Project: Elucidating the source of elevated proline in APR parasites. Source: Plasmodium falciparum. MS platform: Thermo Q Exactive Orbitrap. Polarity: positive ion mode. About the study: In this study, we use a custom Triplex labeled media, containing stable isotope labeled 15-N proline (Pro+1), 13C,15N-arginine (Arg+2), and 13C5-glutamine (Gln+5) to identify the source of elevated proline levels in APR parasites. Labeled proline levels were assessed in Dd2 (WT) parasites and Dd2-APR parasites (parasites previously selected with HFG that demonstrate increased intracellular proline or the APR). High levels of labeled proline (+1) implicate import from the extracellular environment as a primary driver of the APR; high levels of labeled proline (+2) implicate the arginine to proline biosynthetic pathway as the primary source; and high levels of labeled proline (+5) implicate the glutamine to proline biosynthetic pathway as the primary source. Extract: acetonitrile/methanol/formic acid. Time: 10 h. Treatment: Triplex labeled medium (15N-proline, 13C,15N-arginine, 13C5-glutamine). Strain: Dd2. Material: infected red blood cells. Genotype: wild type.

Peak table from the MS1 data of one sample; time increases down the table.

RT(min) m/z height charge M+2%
1.92 243.088 3.7e5 - -
1.92 170.118 3.4e5 - -
1.92 359.124 3.2e5 - -
1.92 186.149 3.0e5 - -
1.92 183.102 3.0e5 - -
1.92 229.144 2.8e5 - -
1.92 137.133 2.5e5 - -
1.92 127.076 2.4e5 - -
1.92 169.086 2.2e5 - -
1.92 209.081 2.1e5 - -
1.92 627.536 1.4e6 1 -
1.92 591.536 5.7e5 - -
1.92 653.552 5.6e5 1 -
1.92 212.075 4.0e5 - -
1.92 199.170 4.0e5 - -
1.92 244.082 3.9e5 - -
1.92 230.103 3.9e5 - -
1.92 151.076 2.8e5 - -
1.92 365.321 2.7e5 - -
1.92 587.504 2.7e5 - -
1.92 182.082 2.1e5 - -
1.92 573.489 9.2e5 1 -
1.92 77.038 8.5e5 - -
1.92 589.520 5.3e5 1 -
1.92 283.176 3.6e5 - -
1.92 629.551 3.3e5 - -
1.92 549.489 2.6e5 1 -
1.93 140.071 2.4e5 - -
1.93 196.061 2.4e5 - -
1.93 167.107 3.4e5 - -
1.93 208.061 3.1e5 - -
1.93 592.539 2.7e5 - -
1.93 563.505 2.5e5 - -
1.93 749.533 2.1e5 - -
1.93 207.160 2.1e5 - -
1.93 230.140 1.9e5 - -
1.94 550.630 3.7e5 - -
1.95 119.069 3.2e5 - -
1.95 170.027 2.4e5 - -
1.95 262.181 2.4e5 - -
1.95 214.080 2.3e5 - -
1.95 77.038 7.4e5 - -
1.95 214.006 2.4e5 - -
1.96 140.107 1.2e6 - -
1.96 210.059 2.8e5 - -
1.96 142.997 2.0e5 - -
1.98 177.044 2.9e5 - -
1.98 285.047 2.5e5 - -
1.98 497.061 2.2e5 - -
1.98 391.054 2.1e5 - -
1.98 501.055 2.0e5 - -
1.99 340.048 6.0e5 - -
1.99 446.055 5.0e5 - -
1.99 336.054 4.2e5 - -
1.99 80.948 3.6e5 - -
2.00 338.051 7.3e5 - -
2.00 342.045 3.0e5 - -
2.00 179.041 2.9e5 - -
2.00 499.058 2.6e5 - -
2.00 444.058 4.8e5 - -
2.00 246.077 2.1e5 - -
2.01 448.052 3.4e5 - -
2.02 638.573 2.7e5 - -
2.02 172.957 3.8e5 - -
2.02 182.986 2.6e5 - -
2.03 612.558 2.7e5 1 -
2.04 123.092 3.7e5 - -
2.05 462.351 4.3e5 1 26
2.07 203.931 3.5e5 - -
2.07 138.996 2.5e5 - -
2.07 205.928 2.3e5 - -
2.07 154.991 2.0e5 - -
2.08 172.957 1.1e6 - -
2.08 174.954 3.7e5 - -
2.08 131.930 3.6e5 - -
2.08 159.970 2.0e5 - -
2.12 182.986 7.9e5 - -
2.12 110.020 6.9e5 - -
2.12 141.959 3.8e5 - -
2.12 140.996 2.8e5 - -
2.13 186.981 3.9e5 - -
2.13 143.959 2.0e5 - -
2.13 98.512 4.9e5 - -
2.16 88.076 2.7e5 - -
2.18 141.959 3.1e5 - -
2.18 174.954 2.6e5 - -
2.18 685.107 2.3e5 - -
2.19 172.957 8.8e5 1 -
2.19 182.986 7.6e5 - -
2.22 139.988 1.2e6 - -
2.22 184.986 1.0e6 - -
2.22 110.020 8.2e5 - -
2.22 98.512 5.6e5 - -
2.22 111.020 5.5e5 - -
2.22 141.984 4.5e5 - -
2.22 112.018 2.4e5 - -
2.23 653.143 5.0e5 - -
2.23 700.095 2.6e5 - -
2.24 256.228 7.2e5 1 -
2.24 668.130 3.5e5 - -
2.26 326.306 1.6e6 1 -
2.26 118.065 1.0e6 - -
2.26 254.212 3.2e5 - -
2.26 151.148 2.9e5 - -
2.26 109.101 6.4e5 1 -
2.26 229.180 4.8e5 1 -
2.26 95.086 4.6e5 - -
2.26 250.178 3.7e5 - -
2.26 133.101 2.3e5 - -
2.26 179.143 1.0e6 1 -
2.26 215.165 3.3e5 - -
2.26 314.306 3.2e5 1 -
2.26 137.096 1.9e5 - -
2.27 197.154 1.1e6 1 -
2.27 161.133 6.1e5 1 -
2.27 373.286 2.0e5 - -
2.27 77.038 2.2e5 - -
2.28 244.191 1.5e6 1 -
2.28 224.092 2.7e5 - -
2.28 200.165 2.6e5 - -
2.29 212.165 6.5e5 - -
2.29 343.189 4.4e5 - -
2.29 333.145 3.4e5 - -
2.29 302.122 2.8e5 - -
2.30 203.931 5.7e5 - -
2.30 205.928 4.8e5 - -
2.30 244.958 2.4e5 - -
2.30 72.460 2.0e5 - -
2.32 212.092 3.5e5 - -
2.33 462.351 5.8e5 - -
2.33 74.352 5.3e5 - -
2.34 118.065 9.8e5 - -
2.34 77.038 2.3e5 - -
2.35 203.931 4.6e5 - -
2.35 462.351 4.4e5 - -
2.35 72.460 2.2e5 - -
2.36 616.136 2.1e5 - -
2.37 203.931 4.8e5 - -
2.37 462.351 4.3e5 - -
2.37 205.928 3.1e5 - -
2.38 118.065 9.3e5 - -
2.38 74.352 5.2e5 - -
2.39 182.986 6.8e5 - -
2.39 110.020 6.5e5 - -
2.39 630.197 4.8e5 1 -
2.39 702.111 3.0e5 - -
2.39 174.954 2.8e5 - -
2.39 141.959 2.6e5 - -
2.39 650.159 2.2e5 - -
2.42 172.957 9.6e5 - -
2.42 98.512 4.5e5 - -
2.42 131.930 2.6e5 - -
2.42 154.991 1.9e5 - -
2.43 688.113 5.2e5 1 -
2.43 74.352 5.4e5 - -
2.43 704.145 3.7e5 - -
2.43 172.133 2.8e5 - -
2.43 72.460 2.5e5 - -
2.43 706.143 2.4e5 - -
2.43 704.107 2.3e5 - -
2.44 462.351 1.0e6 1 31
2.45 686.116 7.9e5 - -
2.45 705.139 5.9e5 - -
2.45 77.038 2.2e5 - -
2.46 99.512 1.4e6 - -
2.46 144.982 1.1e6 - -
2.46 108.518 9.1e5 - -
2.46 174.957 8.7e5 - -
2.46 120.026 8.6e5 - -
2.46 494.813 8.3e5 - -
2.46 471.797 5.8e5 - -
2.46 146.981 5.2e5 - -
2.46 512.823 5.1e5 - -
2.46 489.807 3.8e5 - -
2.46 221.942 3.5e5 - -
2.46 367.337 3.4e5 - -
2.46 131.534 3.3e5 - -
2.46 244.958 2.9e5 - -
2.46 415.212 2.3e5 - -
2.46 246.955 2.1e5 - -
2.46 703.142 9.1e5 - -
2.46 339.290 2.4e5 - -
2.47 701.102 2.8e5 - -
2.47 361.140 3.4e5 - -
2.47 687.121 3.0e5 - -
2.47 181.159 2.7e5 - -
2.47 258.098 2.1e5 - -
2.48 669.135 9.5e5 - -
2.48 112.018 8.3e5 - -
2.48 203.931 5.2e5 - -
2.48 99.512 4.8e5 - -
2.48 205.928 3.8e5 - -
2.48 367.337 2.2e5 - -
2.49 118.065 9.8e5 - -
2.51 216.196 1.1e6 - -
2.51 192.052 3.3e5 - -
2.54 70.240 2.1e5 - -
2.54 74.352 7.9e5 - -
2.55 674.136 1.2e6 1 32
2.55 72.460 4.1e5 - -
